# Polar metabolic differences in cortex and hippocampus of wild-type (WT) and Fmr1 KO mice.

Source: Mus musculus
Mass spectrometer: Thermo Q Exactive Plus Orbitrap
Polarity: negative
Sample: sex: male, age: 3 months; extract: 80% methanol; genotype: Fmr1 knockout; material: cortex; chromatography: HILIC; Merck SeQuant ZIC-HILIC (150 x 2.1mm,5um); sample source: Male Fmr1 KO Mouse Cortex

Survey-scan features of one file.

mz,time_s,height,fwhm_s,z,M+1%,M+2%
148.051,287,1.8e5,6,-,-,-
134.035,287,1.8e5,6,-,-,-
130.040,287,1.6e5,7,-,-,-
136.051,287,1.5e5,7,-,-,-
108.019,287,1.3e5,22,-,-,-
107.043,287,1.2e5,7,1,15,-
81.044,287,1.1e5,7,-,-,-
122.035,287,1.1e5,7,-,-,-
133.051,287,1.0e5,7,-,-,-
186.078,287,1.0e5,7,-,-,-
162.066,287,1.0e5,7,-,-,-
146.071,287,9.4e4,6,-,-,-
110.035,287,8.2e4,7,-,-,-
149.046,287,7.8e4,7,-,-,-
144.056,287,7.2e4,6,-,-,-
198.078,287,6.7e4,20,-,-,-
108.055,287,6.6e4,12,-,-,-
172.062,287,6.4e4,6,-,-,-
95.024,287,5.8e4,9,-,-,-
177.077,287,5.7e4,6,-,-,-
216.088,287,5.5e4,38,-,-,-
161.045,287,5.4e4,14,-,-,-
166.009,287,5.2e4,13,-,-,-
184.062,287,5.1e4,7,-,-,-
167.016,287,5.0e4,12,-,-,-
96.055,287,4.9e4,6,-,-,-
213.089,287,4.8e4,6,-,-,-
116.024,287,4.8e4,6,-,-,-
93.016,287,4.3e4,47,-,-,-
228.089,287,4.3e4,3,-,-,-
200.093,287,4.2e4,6,-,-,-
146.035,287,4.0e4,22,-,-,-
183.067,287,3.7e4,13,-,-,-
79.955,287,3.4e4,20,-,-,-
133.059,287,3.4e4,6,-,-,-
94.029,287,3.3e4,98,-,-,-
107.037,287,3.2e4,6,-,-,-
164.082,287,3.0e4,26,-,-,-
126.030,287,2.9e4,26,-,-,-
230.104,287,2.9e4,7,-,-,-
237.089,287,2.8e4,10,-,-,-
115.075,288,2.0e5,16,-,-,-
179.016,288,4.0e4,12,-,-,-
111.014,288,4.0e4,9,-,-,-
147.044,289,1.6e5,10,-,-,-
189.003,289,1.1e5,36,-,-,-
142.050,289,9.0e4,42,-,-,-
112.039,289,6.4e4,33,-,-,-
386.121,289,3.3e4,19,-,-,-
84.008,289,3.1e4,29,-,-,-
187.999,289,2.9e4,16,-,-,-
130.050,291,1.9e5,16,-,-,-
180.033,291,1.2e5,58,-,-,-
91.029,291,9.5e4,4,-,-,-
175.012,291,4.8e4,25,-,-,-
169.061,291,4.6e4,27,-,-,-
126.091,291,3.7e4,9,-,-,-
185.056,291,3.5e4,29,-,-,-
432.106,291,3.3e4,23,-,-,-
74.989,291,3.1e4,6,-,-,-
119.049,291,3.1e4,17,-,-,-
381.006,291,3.0e4,32,-,-,-
90.008,292,2.0e5,6,-,-,-
190.017,292,1.7e5,26,-,-,-
178.009,292,7.8e4,12,-,-,-
434.088,292,7.2e4,17,1,25,-
113.023,292,5.3e4,27,-,-,-
569.254,292,5.2e4,20,-,-,-
140.034,292,3.9e4,19,-,-,-
186.114,292,3.7e4,207,-,-,-
231.044,292,3.7e4,19,-,-,-
432.070,292,3.0e4,16,-,-,-
122.024,292,3.0e4,23,-,-,-
481.194,293,7.1e4,32,-,-,-
433.105,293,5.6e4,26,-,-,-
110.024,294,1.0e5,26,-,-,-
454.150,294,9.6e4,22,1,19,-
200.056,294,8.4e4,20,-,-,-
106.980,294,7.5e4,30,-,-,-
411.091,294,6.1e4,17,1,31,-
167.016,294,5.8e4,7,-,-,-
430.123,294,4.6e4,13,1,24,-
525.088,294,3.9e4,16,1,34,-
266.048,294,3.4e4,23,-,-,-
199.133,294,3.1e4,69,-,-,-
196.028,295,2.6e5,23,-,-,-
131.035,295,2.1e5,4,-,-,-
136.050,295,9.2e4,10,-,-,-
179.016,295,6.8e4,7,-,-,-
190.072,295,6.3e4,25,-,-,-
112.016,295,6.2e4,23,-,-,-
79.956,295,5.5e4,7,-,-,-
166.023,295,5.2e4,19,-,-,-
198.078,295,5.2e4,13,-,-,-
210.078,295,4.9e4,10,-,-,-
555.238,295,4.4e4,29,-,-,-
228.089,295,3.7e4,4,-,-,-
591.106,295,3.6e4,15,-,-,-
341.039,295,3.0e4,22,-,-,-
494.122,295,1.2e5,17,-,-,-
509.114,297,1.7e5,17,1,22,-
156.066,297,1.5e5,42,-,-,-
305.037,297,9.6e4,26,-,-,-
281.018,297,7.8e4,21,-,-,-
100.039,297,4.7e4,35,-,-,-
135.055,297,4.0e4,13,-,-,-
152.034,297,3.7e4,22,-,-,-
166.011,297,3.3e4,6,-,-,-
90.026,298,3.1e5,6,-,-,-
163.039,298,1.0e5,19,-,-,-
425.014,298,8.1e4,32,1,16,-
531.097,298,7.6e4,17,-,-,-
167.016,298,5.0e4,7,-,-,-
82.953,298,4.8e4,16,-,-,-
547.071,298,2.9e4,20,1,18,-
124.006,300,3.5e4,35,-,-,-
245.078,300,5.0e4,22,-,-,-
422.088,301,1.9e5,19,1,17,-
173.046,301,3.6e4,6,-,-,-
183.067,301,3.3e4,6,-,-,-
321.011,301,3.1e4,27,-,-,-
444.069,301,2.9e4,17,1,20,-
400.136,301,2.8e4,27,-,-,-
121.028,302,2.8e5,6,1,7,-
199.999,302,9.3e4,24,-,-,-
279.068,302,8.3e4,10,1,19,-
103.058,302,4.3e4,45,-,-,-
187.061,302,3.5e4,7,-,-,-
134.071,302,3.0e4,6,-,-,-
150.022,304,9.1e4,23,-,-,-
151.039,304,4.6e4,24,-,-,-
94.028,304,3.4e4,14,-,-,-
161.008,304,2.8e4,16,-,-,-
136.033,305,1.6e5,9,-,-,-
178.024,305,1.1e5,20,-,-,-
229.052,305,3.1e4,16,-,-,-
177.941,305,2.9e4,12,-,-,-
401.083,306,1.5e5,13,1,17,-
340.083,307,1.3e5,16,-,-,-
146.045,307,3.0e4,27,-,-,-
91.028,308,2.9e5,6,-,-,-
129.018,308,1.6e5,22,-,-,-
178.010,308,1.0e5,16,-,-,-
437.068,308,6.1e4,18,-,-,-
413.168,308,5.4e4,36,-,-,-
423.065,308,5.3e4,12,-,-,-
380.105,308,4.5e4,10,-,-,-
162.957,308,3.8e4,56,-,-,-
78.958,308,3.5e4,58,-,-,-
436.072,308,2.9e4,13,-,-,-
74.989,308,2.9e4,22,-,-,-
143.107,310,2.3e5,59,1,11,-
115.075,310,2.3e5,60,-,-,-
201.057,310,1.8e5,19,-,-,-
89.014,310,1.0e5,6,-,-,-
404.131,310,9.3e4,24,-,-,-
136.050,310,6.1e4,10,-,-,-
333.094,310,5.9e4,14,1,10,-
328.045,310,5.0e4,25,-,-,-
77.968,310,3.8e4,29,-,-,-
79.956,310,3.5e4,6,-,-,-
198.954,310,3.0e4,22,-,-,-
379.101,311,2.2e5,14,-,-,-
89.031,311,1.1e5,9,-,-,-
200.061,311,4.8e4,20,-,-,-
213.143,311,3.2e4,29,-,-,-
173.117,311,3.1e4,42,-,-,-
121.028,312,3.1e5,36,-,-,-
128.034,312,2.4e5,26,-,-,-
90.008,314,2.0e5,102,-,-,-
350.109,314,1.2e5,32,-,-,-
315.034,314,1.1e5,15,-,-,-
162.022,314,5.2e4,11,-,-,-
75.007,314,4.9e4,27,-,-,-
336.039,314,4.5e4,12,1,27,-
138.019,314,4.4e4,56,-,-,-
247.039,314,3.3e4,32,-,-,-
239.105,314,3.1e4,9,-,-,-
309.026,314,7.5e4,13,1,28,-
324.075,314,3.6e4,17,1,12,-
145.051,315,3.0e5,6,-,-,-
131.035,315,2.2e5,7,-,-,-
130.040,315,1.8e5,7,-,-,-
157.051,315,1.8e5,6,-,-,-
148.051,315,1.8e5,6,-,-,-
71.012,315,1.8e5,16,-,-,-
118.040,315,1.8e5,6,-,-,-
122.035,315,1.3e5,7,-,-,-
136.050,315,1.3e5,6,-,-,-
186.078,315,1.2e5,6,-,-,-
134.035,315,1.1e5,10,-,-,-
159.066,315,1.1e5,10,-,-,-
133.051,315,1.1e5,6,-,-,-
137.034,315,7.0e4,11,-,-,-
162.066,315,7.0e4,10,-,-,-
149.046,315,6.6e4,6,-,-,-
96.976,315,5.9e4,196,-,-,-
213.089,315,5.8e4,6,-,-,-
337.016,315,5.4e4,17,1,9,-
133.040,315,5.2e4,6,-,-,-
